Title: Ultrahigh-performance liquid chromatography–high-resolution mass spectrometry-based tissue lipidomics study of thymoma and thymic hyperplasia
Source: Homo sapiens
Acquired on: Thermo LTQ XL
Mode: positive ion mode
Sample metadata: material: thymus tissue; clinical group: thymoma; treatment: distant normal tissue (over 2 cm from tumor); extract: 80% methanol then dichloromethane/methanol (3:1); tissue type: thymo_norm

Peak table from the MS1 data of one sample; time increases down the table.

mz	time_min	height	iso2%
740.517	9.65	5.1e3	-
768.517	9.66	6.5e3	-
751.606	9.66	5.8e3	-
658.538	9.66	4.2e3	-
429.233	9.66	4.1e3	-
976.741	9.66	3.8e3	-
748.583	9.68	2.6e4	-
945.755	9.68	1.1e4	-
987.765	9.68	4.3e3	-
545.458	9.68	4.2e3	-
682.361	9.68	4.0e3	-
682.486	9.68	3.3e3	-
728.601	9.70	6.6e3	-
916.720	9.70	5.0e3	-
745.620	9.70	4.9e3	-
540.533	9.72	1.5e4	-
790.531	9.72	1.2e4	-
786.646	9.72	9.2e3	-
196.783	9.72	8.8e3	-
198.665	9.72	5.7e3	-
751.602	9.72	5.0e3	-
907.257	9.72	4.7e3	-
686.568	9.72	4.6e3	-
1014.795	9.72	4.5e3	-
585.591	9.72	4.1e3	-
884.519	9.72	4.0e3	-
660.554	9.73	5.5e3	-
644.595	9.73	3.5e3	-
965.799	9.73	3.1e3	-
768.495	9.73	3.1e3	-
794.566	9.75	2.5e4	14
768.594	9.75	4.9e3	-
986.762	9.75	4.5e3	-
688.585	9.75	3.2e3	-
750.599	9.77	1.1e4	-
314.268	9.77	4.0e3	-
143.081	9.78	4.7e3	-
577.498	9.78	3.1e3	-
758.604	9.82	5.7e3	-
146.173	9.82	3.8e3	-
797.621	9.82	3.7e3	-
768.585	9.84	4.0e3	-
182.985	9.85	3.6e3	-
123.055	9.87	5.6e4	-
970.768	9.87	2.9e4	-
796.617	9.87	9.3e3	-
196.780	9.87	7.1e3	-
882.603	9.87	5.8e3	-
784.581	9.87	5.3e3	-
794.667	9.87	3.2e3	-
356.351	9.89	4.0e3	-
151.096	9.91	9.9e3	-
180.080	9.91	3.3e3	-
971.771	9.93	1.9e4	-
776.614	9.94	2.2e4	-
640.621	9.96	7.5e3	-
203.052	9.96	3.6e3	-
943.739	9.98	8.6e3	-
113.070	10.00	8.1e3	-
522.595	10.02	1.1e4	-
966.794	10.02	4.3e3	-
718.573	10.03	3.8e4	7
776.555	10.03	4.9e3	-
770.567	10.11	6.9e3	-
836.613	10.14	1.4e4	22
745.588	10.14	8.9e3	-
982.788	10.14	6.4e3	-
752.556	10.16	6.9e3	-
1009.807	10.16	4.6e3	-
794.602	10.16	4.1e3	-
771.570	10.16	3.7e3	-
122.080	10.16	3.1e3	-
980.773	10.18	6.4e3	-
684.234	10.18	6.1e3	46
552.532	10.18	4.3e3	-
790.524	10.18	4.0e3	-
685.223	10.19	4.7e3	-
983.791	10.19	4.3e3	-
746.591	10.19	3.3e3	-
748.583	10.21	6.2e4	-
793.565	10.21	6.5e3	-
198.669	10.21	5.5e3	-
753.558	10.21	3.8e3	-
1022.783	10.21	3.1e3	-
740.263	10.21	3.1e3	-
745.619	10.23	5.2e4	-
712.232	10.23	3.6e4	29
196.779	10.23	7.0e3	-
835.613	10.23	5.8e3	-
939.765	10.23	3.4e3	-
862.674	10.23	3.1e3	-
766.533	10.25	1.1e4	-
877.546	10.25	6.0e3	-
273.493	10.25	5.0e3	-
684.180	10.25	4.8e3	-
684.226	10.26	5.4e3	-
860.519	10.26	3.8e3	-
942.736	10.28	1.4e4	-
1008.803	10.28	7.0e3	-
198.663	10.28	4.0e3	-
